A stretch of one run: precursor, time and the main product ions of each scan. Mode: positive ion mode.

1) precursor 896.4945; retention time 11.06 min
#m/z	intensidade %
86.097	21
91.930	12
125.000	15
131.853	3
184.074	100
185.077	6
300.755	3
336.207	3
456.161	3
896.486	12

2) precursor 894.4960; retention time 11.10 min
#m/z	intensidade %
62.943	2
86.097	16
91.928	3
91.933	4
121.048	2
125.000	6
166.094	3
184.074	100
307.749	2
398.201	3
894.488	12

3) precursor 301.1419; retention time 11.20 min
#m/z	intensidade %
85.876	2
91.933	12
98.976	2
106.065	10
131.128	2
271.086	2
287.914	2
301.142	100

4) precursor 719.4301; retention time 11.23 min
#m/z	intensidade %
91.933	45
117.959	7
184.074	38
191.914	8
719.431	100

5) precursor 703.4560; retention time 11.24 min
#m/z	intensidade %
57.010	2
86.097	6
91.932	5
125.000	6
184.074	51
185.078	5
385.105	3
469.763	4
496.982	3
533.454	4
703.457	100

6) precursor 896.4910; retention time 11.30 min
#m/z	intensidade %
84.045	2
86.097	24
90.058	2
91.930	3
125.000	6
172.099	3
184.074	100
185.076	3
330.190	3
486.492	3
896.487	12

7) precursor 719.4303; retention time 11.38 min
#m/z	intensidade %
91.930	5
104.996	4
122.086	4
161.098	4
184.074	18
205.789	4
233.187	4
266.825	4
506.116	4
719.429	100

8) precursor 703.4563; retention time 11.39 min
#m/z	intensidade %
91.929	7
91.934	6
125.000	3
184.074	46
703.457	100

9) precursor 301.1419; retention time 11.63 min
#m/z	intensidade %
63.942	2
91.925	2
91.932	2
102.092	3
106.066	10
109.860	2
301.142	100

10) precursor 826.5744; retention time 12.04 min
#m/z	intensidade %
60.082	3
86.097	18
91.932	2
125.000	12
184.074	100
185.079	2
191.952	2
702.175	2
826.572	11

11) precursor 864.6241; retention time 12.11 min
#m/z	intensidade %
60.082	4
71.074	1
86.097	20
91.930	7
125.000	10
184.074	100
185.076	1
806.572	18
807.576	7

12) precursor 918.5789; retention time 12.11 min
#m/z	intensidade %
86.097	18
125.000	9
184.074	100
185.077	2
224.875	2
386.026	2
426.182	2
475.953	2
918.581	16

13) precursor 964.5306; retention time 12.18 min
#m/z	intensidade %
86.097	35
91.928	11
91.934	16
146.972	6
146.982	43
184.074	20
411.374	5
439.367	8
478.394	7
645.489	43
646.489	10
828.553	100
829.552	42
851.849	7

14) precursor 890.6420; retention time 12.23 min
#m/z	intensidade %
71.073	2
81.070	1
86.097	21
91.931	2
95.086	1
125.000	9
184.074	100
185.077	2
195.881	1
390.220	1
503.269	1
629.542	4
832.585	17
833.588	5

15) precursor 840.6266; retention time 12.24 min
#m/z	intensidade %
59.061	2
60.082	3
86.097	14
91.929	1
91.935	1
125.000	7
184.074	100
185.078	2
340.751	1
349.966	1
615.750	1
620.761	1
782.571	13
783.555	2

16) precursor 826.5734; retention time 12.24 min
#m/z	intensidade %
60.082	3
71.074	1
86.097	18
104.108	2
125.000	11
184.074	100
185.077	3
826.574	10

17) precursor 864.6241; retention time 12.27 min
#m/z	intensidade %
60.082	3
71.074	1
86.097	16
104.108	1
125.000	8
184.074	100
185.077	3
264.270	1
806.571	18
807.575	5

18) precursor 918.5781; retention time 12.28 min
#m/z	intensidade %
86.097	28
91.928	3
91.933	2
104.108	2
125.000	9
146.982	2
184.074	100
185.076	3
523.617	2
542.489	3
666.084	2
725.559	8
850.549	2
918.572	11

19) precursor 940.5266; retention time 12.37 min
#m/z	intensidade %
71.074	5
86.097	43
91.930	23
146.982	66
184.074	28
185.077	5
313.273	5
599.496	4
621.488	46
622.490	18
745.473	15
746.480	4
804.552	100
805.555	38

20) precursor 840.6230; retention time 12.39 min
#m/z	intensidade %
60.082	3
71.074	1
86.097	19
104.107	1
125.000	10
184.074	100
185.077	3
782.571	14
783.575	5

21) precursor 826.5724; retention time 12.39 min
#m/z	intensidade %
59.061	3
60.082	4
86.097	18
91.931	5
104.108	2
125.000	9
184.074	100
185.077	3
826.573	12

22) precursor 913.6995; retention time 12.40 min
#m/z	intensidade %
67.055	2
71.074	1
86.097	22
125.000	9
132.905	5
146.982	2
183.972	1
184.074	100
338.799	1
375.265	1
377.028	1
449.396	1
782.570	21
783.572	6

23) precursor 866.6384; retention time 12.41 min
#m/z	intensidade %
60.082	3
71.074	1
86.097	17
104.108	1
125.000	9
184.074	100
185.077	3
808.587	15
809.590	6

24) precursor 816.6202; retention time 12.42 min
#m/z	intensidade %
59.061	1
60.082	3
71.074	1
86.097	17
98.985	1
104.108	1
125.000	8
184.074	100
185.078	4
758.570	12
759.576	4

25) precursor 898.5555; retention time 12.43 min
#m/z	intensidade %
86.097	42
95.086	4
125.000	10
146.982	43
184.074	100
185.077	5
250.734	2
647.502	26
648.501	9
683.651	3
771.485	7
782.575	8
830.567	50
831.583	18

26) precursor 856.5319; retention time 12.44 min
#m/z	intensidade %
60.082	3
86.097	19
91.929	3
104.108	2
125.000	10
146.982	3
184.074	100
185.077	4
784.589	5
785.587	2
820.561	2

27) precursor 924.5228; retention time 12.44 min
#m/z	intensidade %
67.055	1
71.074	1
81.071	1
86.097	21
91.929	2
98.985	2
125.000	12
146.982	2
184.074	100
185.077	5
603.539	1
924.526	12

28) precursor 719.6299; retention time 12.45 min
#m/z	intensidade %
59.061	4
60.082	4
67.055	2
70.066	4
81.071	2
83.086	1
86.097	16
95.086	2
116.071	5
125.000	7
184.074	100
185.077	3
378.302	12
719.623	15

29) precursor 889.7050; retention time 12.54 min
#m/z	intensidade %
73.029	1
86.097	15
125.000	6
132.905	2
146.982	2
184.074	100
185.077	3
629.549	1
758.571	14
759.575	2
832.550	4

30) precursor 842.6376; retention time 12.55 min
#m/z	intensidade %
60.082	3
71.074	1
86.097	17
91.932	1
104.108	1
125.000	9
184.074	100
185.077	4
783.582	1
784.585	14
785.590	4

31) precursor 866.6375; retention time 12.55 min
#m/z	intensidade %
60.082	3
86.097	19
91.930	2
104.108	1
125.000	8
146.982	2
184.074	100
185.077	4
808.586	17
809.590	6

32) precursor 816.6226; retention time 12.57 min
#m/z	intensidade %
60.082	3
86.097	14
125.000	8
184.074	100
185.077	3
758.571	17
759.573	6

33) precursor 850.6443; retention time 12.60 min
#m/z	intensidade %
59.061	2
86.097	22
88.113	2
91.928	5
91.934	5
102.129	4
125.000	7
146.982	15
184.074	100
598.487	2
781.562	8
782.558	7
792.599	11
793.584	5

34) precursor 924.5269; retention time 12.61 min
#m/z	intensidade %
71.074	2
86.097	28
91.933	6
125.000	10
146.983	6
184.074	100
185.077	3
401.693	2
408.480	2
537.076	2
597.487	2
740.203	2
856.556	3
924.528	14

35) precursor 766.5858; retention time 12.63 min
#m/z	intensidade %
59.061	5
60.082	4
71.074	2
81.071	2
86.097	21
91.932	3
95.086	1
102.128	3
104.108	2
125.000	12
184.074	100
185.077	3
625.519	5
766.576	8

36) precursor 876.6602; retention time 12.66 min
#m/z	intensidade %
71.074	2
81.071	2
86.097	28
91.929	6
125.000	10
146.982	17
184.074	100
185.078	3
624.503	6
625.505	3
807.568	13
808.573	9
809.588	3
818.606	13

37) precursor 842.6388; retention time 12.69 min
#m/z	intensidade %
60.082	3
86.097	16
104.107	1
125.000	9
184.074	100
185.077	3
784.586	14
785.591	5

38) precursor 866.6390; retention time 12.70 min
#m/z	intensidade %
60.082	3
86.097	16
91.933	3
104.107	2
125.000	9
146.982	2
184.074	100
185.077	3
808.586	16
809.596	6

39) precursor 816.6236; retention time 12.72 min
#m/z	intensidade %
60.082	3
71.074	1
86.097	15
104.108	1
125.000	7
184.074	100
185.078	3
361.274	4
758.571	16
759.573	5

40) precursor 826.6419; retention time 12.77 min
#m/z	intensidade %
59.061	3
60.082	3
86.097	15
91.930	2
104.108	1
125.000	9
184.074	100
185.077	3
768.591	14
769.589	5

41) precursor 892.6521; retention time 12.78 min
#m/z	intensidade %
86.097	17
91.934	2
125.000	9
184.074	100
185.077	3
834.603	18
835.604	7

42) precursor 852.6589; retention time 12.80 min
#m/z	intensidade %
60.082	2
86.097	17
88.113	2
91.933	2
104.108	2
125.000	7
184.074	100
185.077	3
794.606	13
795.609	4

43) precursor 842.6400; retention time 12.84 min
#m/z	intensidade %
60.082	3
86.097	15
91.929	2
125.000	10
184.074	100
185.078	4
784.586	13
785.595	5

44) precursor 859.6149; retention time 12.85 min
#m/z	intensidade %
85.102	2
86.097	32
91.928	6
91.934	9
125.000	14
146.982	12
184.074	100
185.077	8
413.267	25
454.808	2
469.331	19
732.496	3
790.565	3
791.582	7

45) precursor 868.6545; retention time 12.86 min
#m/z	intensidade %
86.097	19
91.928	1
91.934	2
104.108	1
125.000	8
184.074	100
185.078	4
810.600	15
811.614	5

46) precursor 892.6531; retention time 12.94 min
#m/z	intensidade %
71.074	2
86.097	19
91.931	4
104.108	2
125.000	10
146.982	3
184.074	100
185.077	4
760.583	2
834.602	15
835.603	6

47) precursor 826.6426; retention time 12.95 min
#m/z	intensidade %
59.061	2
60.082	4
71.074	1
86.097	19
125.000	9
184.074	100
185.077	4
768.590	16
769.591	5

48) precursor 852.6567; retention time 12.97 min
#m/z	intensidade %
60.082	3
86.097	21
91.932	4
104.108	2
125.000	9
146.982	13
184.074	100
185.078	2
578.525	1
600.502	1
783.571	8
784.572	4
794.609	12
795.610	5

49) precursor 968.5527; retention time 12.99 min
#m/z	intensidade %
71.074	4
86.097	41
91.055	5
91.931	24
146.982	56
184.074	10
341.305	4
464.224	4
649.516	40
650.520	17
773.507	13
832.583	100
833.585	34
965.712	4

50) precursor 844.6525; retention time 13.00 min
#m/z	intensidade %
60.082	3
71.074	1
86.097	17
91.931	1
104.108	1
125.000	8
184.074	100
185.078	3
786.602	14
787.605	5

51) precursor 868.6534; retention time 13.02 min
#m/z	intensidade %
86.097	16
104.108	1
125.000	8
184.074	100
185.077	3
810.602	17
811.605	6

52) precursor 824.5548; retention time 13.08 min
#m/z	intensidade %
59.061	4
71.074	8
86.097	50
91.931	14
125.000	9
146.982	8
162.956	31
184.074	100
198.089	16
236.150	10
765.479	25
765.639	13
766.648	8
824.554	44

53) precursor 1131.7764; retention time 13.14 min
#m/z	intensidade %
91.929	3
146.982	2
469.330	19
470.330	3
685.261	1
685.437	100
686.326	1
686.440	34
808.579	1

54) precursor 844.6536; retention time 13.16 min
#m/z	intensidade %
60.082	3
86.097	16
91.929	1
104.108	1
125.000	8
184.074	100
185.077	3
786.602	15
787.605	4

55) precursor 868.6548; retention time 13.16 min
#m/z	intensidade %
86.097	19
91.931	2
125.000	9
146.983	2
184.074	100
185.077	2
810.602	17
811.611	5

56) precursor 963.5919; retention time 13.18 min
#m/z	intensidade %
71.999	2
89.123	2
91.932	3
93.944	2
98.119	2
112.960	2
146.982	4
184.074	5
275.802	3
301.141	13
461.446	3
685.436	100
686.441	34
948.757	3

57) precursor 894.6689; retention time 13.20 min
#m/z	intensidade %
86.097	22
91.930	2
95.086	1
125.000	8
146.982	4
184.050	1
184.074	100
185.078	4
724.228	1
730.892	1
835.602	1
836.618	19
837.615	7

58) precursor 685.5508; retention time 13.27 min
#m/z	intensidade %
73.048	14
91.058	24
91.931	6
167.056	7
239.095	6
359.030	9
360.029	5
389.278	51
390.282	5
429.091	7
430.091	10
647.523	8
648.526	9
685.550	100

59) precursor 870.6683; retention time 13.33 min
#m/z	intensidade %
86.097	17
104.107	1
125.000	8
184.074	100
185.076	3
812.617	15
813.623	5

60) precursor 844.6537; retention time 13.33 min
#m/z	intensidade %
59.061	3
60.082	3
86.097	17
91.931	4
125.000	8
184.074	100
185.077	2
786.602	15
787.600	4

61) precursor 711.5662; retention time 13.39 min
#m/z	intensidade %
59.061	27
79.063	4
91.931	34
134.162	3
415.292	33
455.668	5
711.565	100

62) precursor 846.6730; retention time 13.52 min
#m/z	intensidade %
59.061	2
60.082	4
71.074	1
86.097	15
91.929	3
104.108	2
125.000	9
184.074	100
185.077	3
788.615	14
789.619	4

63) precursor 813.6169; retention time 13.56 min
#m/z	intensidade %
60.082	3
71.074	2
86.097	18
87.100	2
104.108	1
125.000	11
184.074	100
185.077	11
186.078	2
813.627	2

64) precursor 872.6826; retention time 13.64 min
#m/z	intensidade %
63.015	2
86.097	20
91.930	14
125.000	8
163.962	2
184.074	100
185.077	8
468.124	2
583.002	2
814.631	11
815.634	4

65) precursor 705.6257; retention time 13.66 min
#m/z	intensidade %
57.071	2
59.061	100
81.071	3
91.927	4
91.933	11
95.086	3
115.087	3
129.103	2
145.097	4
184.074	11
300.214	2
341.307	2
647.569	4
671.536	4

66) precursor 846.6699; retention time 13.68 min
#m/z	intensidade %
59.061	5
60.082	2
73.029	1
82.103	1
86.097	14
91.928	3
91.934	3
104.108	1
125.000	7
184.074	100
185.077	4
410.014	1
788.618	15
789.614	5

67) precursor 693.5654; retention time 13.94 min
#m/z	intensidade %
59.061	13
70.066	4
77.063	3
88.113	6
91.930	4
354.085	4
547.327	3
627.941	4
693.564	100

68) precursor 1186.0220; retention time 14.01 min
#m/z	intensidade %
91.932	5
207.115	1
535.869	1
591.497	46
592.499	8
617.513	100
617.601	2
617.618	2
618.516	23

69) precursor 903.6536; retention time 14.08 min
#m/z	intensidade %
86.097	48
91.932	28
146.982	35
184.074	41
244.754	7
279.032	6
312.037	7
486.986	7
652.598	100
653.604	28
654.861	7
776.596	12
835.666	100
836.673	53

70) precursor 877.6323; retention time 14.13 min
#m/z	intensidade %
86.097	34
91.931	6
125.000	6
146.983	19
184.074	100
185.078	5
401.247	4
574.414	3
626.587	25
627.585	5
743.168	3
750.569	11
809.654	44
810.639	14

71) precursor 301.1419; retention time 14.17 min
#m/z	intensidade %
91.931	9
102.092	2
106.065	5
201.211	1
301.142	100

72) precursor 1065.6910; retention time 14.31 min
#m/z	intensidade %
81.071	11
91.930	10
123.080	6
349.237	11
444.817	5
643.483	11
699.514	12
849.167	6
955.752	38
956.761	43
993.704	7
1029.704	13
1065.689	100

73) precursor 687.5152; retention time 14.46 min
#m/z	intensidade %
73.048	1
90.977	19
91.058	4
91.932	2
431.084	1
432.084	1
619.528	100
619.603	1
620.531	27

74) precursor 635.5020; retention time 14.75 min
#m/z	intensidade %
59.061	61
74.897	13
87.960	13
91.927	28
91.933	100
126.933	14
278.284	16
301.155	15
444.469	14

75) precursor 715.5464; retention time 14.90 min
#m/z	intensidade %
59.061	1
71.087	2
71.948	2
71.952	4
73.029	1
90.977	17
91.931	3
329.244	1
647.560	100
648.563	30

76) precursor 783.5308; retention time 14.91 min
#m/z	intensidade %
59.061	3
71.952	2
86.097	9
90.977	16
91.931	4
125.001	4
158.965	8
184.074	51
323.226	3
341.237	17
647.560	100
647.669	3
648.563	36
723.544	3

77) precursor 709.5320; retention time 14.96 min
#m/z	intensidade %
59.061	12
82.946	12
84.912	100
88.113	3
196.780	2
205.194	2
323.227	3
341.236	20
359.249	4
389.991	2
629.003	2
663.523	4
664.537	2
681.984	3

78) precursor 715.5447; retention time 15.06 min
#m/z	intensidade %
59.061	3
71.086	1
71.952	4
73.029	2
90.977	20
91.929	3
95.086	1
109.102	1
369.351	3
370.356	1
647.560	100
647.651	1
648.460	1
648.562	27

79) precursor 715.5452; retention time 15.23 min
#m/z	intensidade %
59.061	2
71.952	5
72.063	1
73.029	5
90.977	19
91.929	2
91.934	2
353.234	1
592.672	2
647.446	2
647.559	100
648.564	28

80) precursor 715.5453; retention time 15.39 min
#m/z	intensidade %
71.952	4
73.029	4
90.977	20
91.929	3
647.559	100
647.635	1
648.461	1
648.563	26

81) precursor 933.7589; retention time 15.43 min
#m/z	intensidade %
84.912	5
88.113	100
90.977	6
91.927	6
91.933	14
95.086	5
104.993	15
158.964	5
172.980	17
240.968	19
329.387	4
399.363	4
789.219	4
796.061	4

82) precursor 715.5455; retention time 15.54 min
#m/z	intensidade %
71.948	2
71.952	4
73.029	6
90.977	19
91.928	3
91.934	6
296.304	2
299.863	2
305.348	1
386.963	2
490.236	2
635.287	2
647.560	100
648.563	25

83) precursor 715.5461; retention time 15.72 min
#m/z	intensidade %
59.061	3
69.070	3
71.952	4
73.029	9
89.060	3
90.977	19
91.928	4
91.933	10
159.116	3
405.312	3
634.579	3
647.459	4
647.559	100
648.563	30

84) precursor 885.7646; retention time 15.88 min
#m/z	intensidade %
84.912	23
91.927	34
91.933	100
102.129	67
112.017	20
171.089	17
182.787	20
187.831	18
468.829	21
632.459	19

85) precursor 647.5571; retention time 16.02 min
#m/z	intensidade %
71.952	3
72.079	2
72.083	2
91.932	21
164.892	3
241.162	2
276.116	3
647.560	100

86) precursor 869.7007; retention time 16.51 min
#m/z	intensidade %
67.915	3
88.113	25
91.929	28
184.074	18
264.086	4
280.339	4
608.030	4
787.491	5
869.699	100

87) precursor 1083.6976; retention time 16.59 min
#m/z	intensidade %
90.977	100
91.934	2
146.819	2
158.965	40
226.952	70
265.904	3
308.992	3
879.734	5
914.386	3

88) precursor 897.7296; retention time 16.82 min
#m/z	intensidade %
88.113	16
89.116	6
91.929	4
99.855	1
99.861	2
599.509	1
601.522	1
634.494	1
638.887	1
897.732	100

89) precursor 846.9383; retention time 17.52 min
#m/z	intensidade %
73.030	4
91.931	7
99.998	4
247.149	5
268.872	4
291.807	4
291.841	4
296.332	26
304.888	4
352.397	5
534.597	20
579.573	5
590.664	33
846.939	100

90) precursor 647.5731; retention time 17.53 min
#m/z	intensidade %
91.931	43
221.263	7
279.230	13
529.522	7
560.455	7
562.512	7
647.571	100

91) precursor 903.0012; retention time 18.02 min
#m/z	intensidade %
83.086	4
91.932	6
296.331	5
352.394	25
408.816	4
551.615	4
580.670	5
590.660	24
646.719	6
691.319	5
741.481	5
773.191	4
857.213	4
903.002	100

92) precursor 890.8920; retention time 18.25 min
#m/z	intensidade %
71.086	5
91.930	21
103.053	3
311.295	100
312.295	4
328.760	4
479.394	5
522.755	4
590.973	4
606.617	19
716.577	4
890.883	31

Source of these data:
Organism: Homo sapiens
Instrument: Q-Exactive
Preparation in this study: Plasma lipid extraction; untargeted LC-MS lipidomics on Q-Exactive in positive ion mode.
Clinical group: normal control
Method: positive mode LC-MS, Q-Exactive
Material: plasma
Project: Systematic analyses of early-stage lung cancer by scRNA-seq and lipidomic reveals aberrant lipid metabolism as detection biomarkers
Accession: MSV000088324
